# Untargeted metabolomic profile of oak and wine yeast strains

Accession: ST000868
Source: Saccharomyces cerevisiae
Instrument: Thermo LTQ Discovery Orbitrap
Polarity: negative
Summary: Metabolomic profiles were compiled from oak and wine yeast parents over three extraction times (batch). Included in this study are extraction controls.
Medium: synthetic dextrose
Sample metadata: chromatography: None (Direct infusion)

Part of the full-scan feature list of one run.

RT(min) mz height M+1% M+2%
0.16 118.981 1.4e5 - -
0.16 218.914 8.9e4 - -
0.16 488.757 8.0e4 - -
0.16 354.830 7.7e4 - -
0.16 294.887 5.2e4 - -
0.16 269.213 5.1e4 - -
0.16 276.886 4.7e4 - -
0.16 326.189 3.3e4 - -
0.17 194.928 3.7e6 - -
0.17 96.970 8.9e5 - -
0.17 196.924 2.7e5 - -
0.17 85.030 1.9e5 - -
0.17 196.932 4.9e4 - -
0.17 368.807 4.7e4 - -
0.17 157.124 3.6e4 - -
0.18 119.036 2.3e5 - -
0.18 95.014 1.0e5 - -
0.18 234.879 4.8e4 - -
0.18 73.030 3.2e4 - -
0.19 161.046 3.1e5 - -
0.19 148.992 6.6e4 - -
0.19 280.995 5.2e4 - -
0.19 223.029 4.4e4 - -
0.19 108.997 1.3e5 - -
0.19 131.036 7.3e4 - -
0.19 87.009 6.5e4 - -
0.19 284.014 3.3e4 - -
0.19 79.951 2.9e4 - -
0.20 358.842 1.3e5 - -
0.20 285.010 1.2e5 - -
0.20 232.893 8.3e4 - -
0.20 224.948 7.9e4 - -
0.20 234.914 4.2e4 - -
0.20 125.025 4.0e4 - -
0.20 478.789 3.5e4 - -
0.21 277.024 7.5e5 - -
0.21 216.919 4.2e5 - -
0.21 479.070 3.4e5 - -
0.21 174.938 1.2e5 - -
0.21 495.043 8.6e4 - -
0.21 278.037 5.1e4 - -
0.22 194.937 4.3e5 - -
0.22 418.956 2.7e5 - -
0.22 314.980 1.6e5 - -
0.22 254.875 1.0e5 - -
0.22 374.816 7.9e4 - -
0.22 190.973 4.1e4 - -
0.22 180.959 3.5e4 - -
0.22 252.915 2.6e4 - -
0.23 118.943 3.0e5 - -
0.23 260.874 1.9e5 - -
0.23 238.901 1.7e5 - -
0.23 434.930 1.6e5 - -
0.23 276.848 1.3e5 - -
0.23 501.051 6.8e4 - -
0.23 254.959 6.4e4 - -
0.23 277.034 5.9e5 - -
0.23 238.892 3.8e5 - -
0.23 254.866 2.7e5 - -
0.23 389.038 9.0e4 - -
0.23 456.911 8.5e4 - -
0.23 299.015 7.3e4 - -
0.23 396.799 6.6e4 - -
0.23 206.938 6.3e4 - -
0.23 380.824 5.5e4 - -
0.23 467.990 5.3e4 - -
0.23 278.028 4.5e4 - -
0.23 270.840 3.4e4 - -
0.23 240.888 3.1e4 - -
0.24 174.948 9.2e4 - -
0.24 440.938 8.4e4 - -
0.24 261.060 5.3e4 - -
0.24 285.019 3.7e4 - -
0.24 412.771 3.6e4 - -
0.24 300.010 3.1e4 - -
0.24 448.274 3.1e4 - -
0.25 367.106 1.7e6 11 -
0.25 212.946 1.4e5 - -
0.25 307.085 7.5e4 - -
0.25 134.917 7.1e4 - -
0.25 247.063 6.8e4 - -
0.25 487.057 5.6e4 - -
0.25 187.043 5.4e4 - -
0.25 111.009 3.4e4 - -
0.26 366.110 3.7e5 - -
0.26 351.222 2.7e5 - -
0.26 320.988 1.5e5 - -
0.26 337.206 1.4e5 - -
0.26 439.274 5.6e4 - -
0.26 221.013 5.5e4 - -
0.26 425.258 4.0e4 - -
0.26 292.822 3.9e4 - -
0.26 149.046 3.4e4 - -
0.26 318.951 3.4e4 - -
0.26 396.251 3.2e4 - -
0.26 83.014 3.1e4 - -
0.27 283.030 2.8e5 - -
0.27 336.962 9.8e4 - -
0.27 321.211 4.7e4 - -
0.27 517.025 4.6e4 - -
0.27 112.938 4.1e4 - -
0.28 179.057 1.3e6 7 -
0.28 359.120 7.0e5 15 -
0.28 141.018 2.5e5 - -
0.28 153.018 2.0e5 - -
0.28 361.008 1.9e5 - -
0.28 201.039 8.6e4 - -
0.28 205.053 8.4e4 - -
0.28 282.034 7.9e4 - -
0.28 228.920 7.3e4 - -
0.28 156.991 6.7e4 - -
0.28 186.930 6.1e4 - -
0.28 168.991 5.3e4 - -
0.28 142.997 5.2e4 - -
0.28 360.011 4.7e4 - -
0.28 238.994 4.1e4 - -
0.28 162.999 4.1e4 - -
0.28 302.977 4.0e4 - -
0.28 78.967 3.5e4 - -
0.28 216.125 3.4e4 - -
0.28 395.248 1.6e5 - -
0.28 274.897 7.9e4 - -
0.28 198.955 3.5e4 - -
0.28 383.066 3.0e4 - -
0.29 139.008 1.1e5 - -
0.29 141.054 5.4e4 - -
0.29 195.807 4.7e4 - -
0.29 127.949 4.4e4 - -
0.29 112.986 3.7e4 - -
0.30 99.007 5.2e4 - -
0.31 323.190 8.8e4 - -
0.31 314.890 5.0e4 - -
0.31 352.225 4.1e4 - -
0.31 158.935 3.4e4 - -
0.32 204.057 3.0e4 - -
0.32 224.907 4.5e4 - -
0.32 448.275 3.3e4 - -
0.33 94.981 2.7e6 - -
0.34 95.981 1.7e5 - -
0.34 59.051 1.2e5 - -
0.34 258.894 4.5e4 - -
0.35 76.970 1.1e6 - -
0.35 236.912 7.3e4 - -
0.35 486.004 4.5e4 - -
0.35 274.868 4.2e4 - -
0.35 192.904 4.0e4 - -
0.35 116.962 4.0e4 - -
0.35 77.970 3.3e4 - -
0.36 195.804 7.0e4 - -
0.36 783.210 4.0e4 - -
0.36 330.864 3.6e4 - -
0.38 225.008 4.3e4 - -
0.40 399.748 4.5e4 - -
0.41 270.881 5.4e4 - -
0.41 83.048 2.3e4 - -
0.41 94.981 2.8e6 - -
0.41 302.927 6.1e4 - -
0.41 680.380 4.3e4 - -
0.41 196.814 2.7e4 - -
0.42 192.994 8.4e4 - -
0.42 272.922 3.9e4 - -
0.43 157.124 3.9e4 - -
0.43 250.907 2.5e4 - -
0.45 241.218 2.9e4 - -
0.45 380.863 4.6e4 - -
0.45 299.202 4.5e4 - -
0.45 159.007 4.1e4 - -
0.45 783.205 3.6e4 - -
0.45 274.882 2.7e4 - -
0.46 260.880 7.8e4 - -
0.46 366.844 3.1e4 - -
0.46 143.108 2.7e4 - -
0.49 160.950 4.1e4 - -
0.49 280.904 3.2e4 - -
0.51 116.963 4.6e4 - -
0.53 258.894 4.2e4 - -
0.53 157.124 3.2e4 - -
0.56 196.862 3.2e4 - -
0.57 195.805 6.8e4 - -
0.57 178.963 3.8e4 - -
0.58 113.025 2.6e4 - -
0.59 142.094 3.5e4 - -
0.60 100.986 1.6e5 - -
0.60 144.976 1.4e5 - -
0.60 60.993 8.6e4 - -
0.60 269.249 5.1e4 - -
0.60 78.967 4.4e4 - -
0.60 274.897 4.2e4 - -
0.62 330.864 3.2e4 - -
0.63 282.253 4.6e4 - -
0.63 206.912 4.1e4 - -
0.63 279.164 3.0e4 - -
0.63 173.958 3.1e4 - -
0.64 306.910 2.8e4 - -
0.65 157.124 4.0e4 - -
0.66 241.218 2.7e4 - -
0.66 344.866 2.6e4 - -
0.67 274.869 2.8e4 - -
0.67 196.863 2.8e4 - -
